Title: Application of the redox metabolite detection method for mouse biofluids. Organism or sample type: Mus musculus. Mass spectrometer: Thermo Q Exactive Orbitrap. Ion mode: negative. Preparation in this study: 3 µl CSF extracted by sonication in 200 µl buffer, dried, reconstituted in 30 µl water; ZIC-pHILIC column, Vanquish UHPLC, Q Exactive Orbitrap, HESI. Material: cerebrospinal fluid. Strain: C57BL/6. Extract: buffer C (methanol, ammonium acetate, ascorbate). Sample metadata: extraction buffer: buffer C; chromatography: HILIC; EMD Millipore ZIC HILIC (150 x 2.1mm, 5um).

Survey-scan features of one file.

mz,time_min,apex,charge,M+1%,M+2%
111.009,10.18,1.9e6,-,-,-
115.004,10.18,8.1e5,-,-,-
83.014,10.18,4.1e5,1,7,-
152.981,10.18,4.0e5,-,-,-
71.014,10.18,3.6e5,-,-,-
441.050,10.18,2.7e5,1,12,-
105.019,10.25,6.6e5,-,-,-
407.028,10.27,3.6e5,1,15,-
425.038,10.27,2.3e5,1,17,-
163.025,10.29,1.3e6,1,6,-
145.014,10.29,9.3e5,-,-,-
207.015,10.29,8.7e5,-,-,-
75.009,10.29,6.9e5,-,-,-
121.030,10.29,3.2e5,-,-,-
128.035,10.29,2.9e5,-,-,-
320.063,10.29,2.9e5,-,-,-
91.022,10.47,9.7e5,-,-,-
127.004,10.51,6.0e5,-,-,-
133.014,10.55,7.1e5,-,-,-
115.004,10.55,5.5e5,-,-,-
294.083,10.57,2.2e5,-,-,-
89.024,10.58,4.4e5,-,-,-
273.073,10.62,6.8e5,-,-,-
345.058,10.66,4.2e5,-,-,-
96.970,10.73,2.7e5,-,-,-
143.108,10.76,7.0e5,-,-,-
135.023,10.76,2.3e5,-,-,-
91.022,10.80,1.1e6,-,-,-
459.001,10.80,6.4e5,-,-,-
89.024,10.80,5.7e5,1,5,-
111.009,10.80,5.0e5,-,-,-
115.076,10.80,4.1e5,-,-,-
121.029,10.80,3.3e5,-,-,-
93.035,10.80,2.1e5,-,-,-
437.019,10.84,2.1e6,-,-,-
157.012,10.84,4.0e5,-,-,-
452.982,10.84,2.5e5,1,21,7
135.030,10.87,6.6e7,1,5,1
423.023,10.87,2.4e7,1,13,3
207.015,10.87,1.3e7,1,7,2
422.027,10.87,5.7e6,-,-,-
179.056,10.87,7.7e5,1,7,-
456.993,10.87,4.7e5,1,15,-
391.033,10.87,4.3e5,1,16,-
115.004,10.87,4.0e5,-,-,-
88.988,10.87,3.2e5,-,-,-
351.038,10.87,2.2e5,-,-,-
127.004,10.91,5.2e5,-,-,-
135.034,10.91,3.7e5,-,-,-
415.037,10.91,2.9e5,-,-,-
438.022,10.91,2.7e5,-,-,-
228.997,10.95,7.2e5,-,-,-
117.019,10.95,4.3e5,-,-,-
365.084,11.02,8.0e5,1,13,-
363.069,11.02,7.2e5,1,15,-
291.083,11.02,2.1e5,1,16,-
129.019,11.09,5.9e5,-,-,-
127.004,11.13,4.3e5,-,-,-
118.999,11.31,3.6e5,-,-,-
111.009,11.35,3.2e5,-,-,-
147.030,11.38,4.4e5,-,-,-
127.004,11.49,3.2e5,-,-,-
88.988,11.53,3.1e6,-,-,-
110.970,11.53,2.8e5,-,-,-
110.025,11.53,2.5e5,-,-,-
362.085,11.57,5.2e5,1,13,-
121.030,11.57,3.5e5,-,-,-
345.058,11.60,3.2e5,1,16,-
88.988,11.64,7.2e6,1,2,1
165.041,11.64,1.7e6,1,5,1
209.030,11.64,7.4e5,1,8,-
110.970,11.64,5.4e5,-,-,-
220.940,11.68,8.8e5,1,4,6
288.950,11.68,6.6e5,-,-,-
200.965,11.68,5.9e5,1,5,-
210.972,11.68,3.9e5,-,-,-
148.955,11.68,2.4e5,-,-,-
298.917,11.68,2.3e5,-,-,-
313.004,11.68,1.9e5,1,10,-
129.019,11.71,4.0e5,-,-,-
96.960,11.75,6.6e5,-,-,-
617.155,11.82,2.0e5,1,16,12
138.971,11.86,4.5e5,-,-,-
118.942,11.86,3.6e5,-,-,-
96.960,11.90,9.9e5,-,-,-
111.009,11.90,3.7e5,-,-,-
365.037,11.92,2.1e5,1,15,-
191.020,11.97,2.0e6,-,-,-
129.019,11.97,4.9e5,-,-,-
145.014,12.22,2.3e5,-,-,-
129.019,12.26,6.5e5,-,-,-
89.024,12.30,4.1e5,-,-,-
173.009,12.30,3.9e5,-,-,-
110.025,12.30,2.7e5,-,-,-
127.004,12.33,2.1e5,-,-,-
91.022,12.41,9.4e5,-,-,-
129.019,12.41,5.6e5,-,-,-
121.029,12.41,2.9e5,-,-,-
135.030,12.48,4.3e5,-,-,-
94.981,12.52,2.1e6,-,-,-
147.030,12.52,2.9e5,-,-,-
110.025,12.52,2.5e5,-,-,-
91.022,12.63,1.0e6,-,-,-
76.970,12.63,2.0e5,-,-,-
116.983,12.66,2.4e5,-,-,-
91.022,12.77,1.0e6,-,-,-
129.019,12.77,3.6e5,-,-,-
110.025,12.81,2.6e5,-,-,-
111.009,12.81,2.5e5,-,-,-
143.108,12.88,6.5e5,-,-,-
189.004,12.92,3.5e5,1,8,-
518.090,12.94,2.0e5,1,22,-
147.030,12.95,2.5e5,-,-,-
89.024,12.99,4.3e5,-,-,-
135.030,13.14,3.4e5,-,-,-
115.076,13.17,4.0e5,-,-,-
143.108,13.25,6.2e5,-,-,-
121.030,13.25,3.0e5,-,-,-
89.024,13.28,3.5e5,-,-,-
100.986,13.32,2.0e5,-,-,-
91.022,13.47,9.9e5,-,-,-
143.108,13.47,6.0e5,-,-,-
135.030,13.47,3.2e5,-,-,-
110.025,13.47,2.7e5,-,-,-
345.058,13.50,2.5e5,1,15,-
115.076,13.54,4.0e5,-,-,-
143.108,13.65,6.1e5,-,-,-
135.030,13.65,3.7e5,-,-,-
115.076,13.72,3.5e5,-,-,-
156.943,13.72,2.4e5,-,-,-
121.030,13.76,3.0e5,-,-,-
91.022,13.79,9.8e5,-,-,-
117.019,13.83,2.3e5,-,-,-
143.108,13.87,6.3e5,-,-,-
172.958,14.04,3.6e5,-,-,-
175.025,14.06,8.2e6,1,6,1
115.004,14.06,2.6e5,-,-,-
110.025,14.09,2.6e5,-,-,-
135.030,14.11,5.8e5,-,-,-
89.024,14.11,3.8e5,-,-,-
129.019,14.11,3.0e5,-,-,-
147.030,14.11,2.8e5,-,-,-
128.035,14.11,2.2e5,-,-,-
145.098,14.14,2.1e5,-,-,-
111.009,14.19,2.2e5,-,-,-
135.030,14.21,6.5e5,1,5,-
143.108,14.21,6.4e5,-,-,-
115.076,14.21,3.6e5,-,-,-
94.981,14.24,2.0e6,-,-,-
121.030,14.24,3.1e5,-,-,-
147.030,14.24,2.8e5,-,-,-
90.971,14.26,2.5e5,-,-,-
115.076,14.39,3.8e5,-,-,-
89.024,14.39,3.5e5,-,-,-
100.986,14.41,1.9e5,-,-,-
143.108,14.54,6.0e5,-,-,-
91.022,14.59,9.5e5,-,-,-
111.009,14.62,1.9e5,-,-,-
173.104,14.72,2.5e5,-,-,-
110.025,14.72,2.5e5,-,-,-
117.019,14.72,2.2e5,-,-,-
175.025,14.74,1.3e7,1,7,1
135.030,14.74,7.1e5,-,-,-
143.108,14.74,5.9e5,-,-,-
115.076,14.74,3.6e5,-,-,-
129.019,14.74,2.7e5,-,-,-
183.113,14.77,2.9e5,-,-,-
111.009,14.77,2.4e5,-,-,-
90.971,14.77,2.0e5,-,-,-
89.024,14.79,3.8e5,1,4,-
89.024,14.99,3.8e5,-,-,-
135.030,15.09,3.9e5,-,-,-
135.971,15.09,3.0e5,-,-,-
394.965,15.11,3.2e5,1,16,-
94.981,15.12,1.9e6,-,-,-
115.076,15.22,3.7e5,-,-,-
117.019,15.22,2.4e5,-,-,-
91.022,15.24,9.8e5,-,-,-
143.108,15.24,6.4e5,-,-,-
90.971,15.29,2.3e5,-,-,-
110.025,15.32,2.4e5,-,-,-
129.019,15.32,2.1e5,-,-,-
143.108,15.37,5.9e5,-,-,-
91.022,15.42,9.6e5,-,-,-
100.986,15.47,2.1e5,-,-,-
94.993,15.57,2.0e5,-,-,-
91.022,15.67,1.0e6,-,-,-
143.108,15.67,6.3e5,-,-,-
222.915,15.70,1.9e5,-,-,-
175.025,15.75,7.7e6,1,7,-
394.966,15.75,2.4e5,1,16,-
115.004,15.75,2.4e5,-,-,-
91.022,15.82,9.5e5,-,-,-
143.108,15.82,6.0e5,-,-,-
90.971,15.82,2.1e5,-,-,-
117.019,15.82,2.1e5,-,-,-
129.019,15.85,2.4e5,-,-,-
94.993,15.92,2.3e5,-,-,-
110.025,15.95,2.3e5,-,-,-
89.024,16.05,3.4e5,-,-,-
